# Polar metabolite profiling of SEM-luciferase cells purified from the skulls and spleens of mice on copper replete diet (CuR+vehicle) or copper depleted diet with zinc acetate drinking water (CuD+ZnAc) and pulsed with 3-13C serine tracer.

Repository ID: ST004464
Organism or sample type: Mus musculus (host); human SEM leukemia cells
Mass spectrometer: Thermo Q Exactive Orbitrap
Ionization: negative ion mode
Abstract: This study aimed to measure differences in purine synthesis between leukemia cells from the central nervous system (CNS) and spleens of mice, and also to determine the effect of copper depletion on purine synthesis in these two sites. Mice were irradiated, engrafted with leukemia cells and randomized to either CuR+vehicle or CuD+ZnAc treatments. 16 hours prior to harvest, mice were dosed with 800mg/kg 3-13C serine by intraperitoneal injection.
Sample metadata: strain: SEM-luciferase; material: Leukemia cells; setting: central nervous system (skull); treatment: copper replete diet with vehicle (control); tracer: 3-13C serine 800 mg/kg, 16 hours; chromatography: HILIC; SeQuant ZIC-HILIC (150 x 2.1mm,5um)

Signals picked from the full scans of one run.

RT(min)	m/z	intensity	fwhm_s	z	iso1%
2.01	253.145	6.7e5	22	-	-
2.01	464.317	6.3e5	18	-	-
2.01	293.140	5.3e5	32	-	-
2.01	140.979	3.3e5	10	-	-
2.01	478.296	3.1e5	17	-	-
2.03	106.041	2.4e6	9	-	-
2.03	269.132	1.2e6	39	-	-
2.03	85.005	1.1e6	15	-	-
2.03	199.135	6.3e5	17	-	-
2.03	225.150	5.0e5	28	-	-
2.03	262.065	3.9e5	8	-	-
2.03	448.308	3.6e5	8	-	-
2.03	743.547	3.5e5	39	-	-
2.03	316.041	2.8e5	7	-	-
2.03	425.376	2.4e5	10	-	-
2.05	243.034	1.9e6	14	-	-
2.05	556.329	1.3e6	22	-	-
2.05	264.159	7.6e5	9	-	-
2.05	132.057	7.6e5	5	-	-
2.05	582.344	7.3e5	16	-	-
2.05	211.098	4.8e5	21	-	-
2.05	515.175	4.5e5	14	-	-
2.05	389.129	4.4e5	11	-	-
2.05	589.347	4.3e5	15	-	-
2.05	201.150	4.1e5	23	-	-
2.05	409.238	3.9e5	15	-	-
2.05	227.130	3.7e5	18	-	-
2.05	329.235	3.6e5	20	-	-
2.05	313.176	3.4e5	11	-	-
2.05	112.988	2.9e5	21	-	-
2.05	132.930	2.6e5	33	-	-
2.05	181.054	2.1e5	10	-	-
2.06	457.055	2.7e6	10	1	20
2.06	212.013	1.9e6	10	1	22
2.06	322.619	1.4e6	11	2	33
2.06	379.033	9.8e5	10	-	-
2.06	211.135	7.9e5	21	-	-
2.06	201.114	6.3e5	22	-	-
2.06	413.065	5.9e5	10	-	-
2.06	177.093	5.9e5	15	-	-
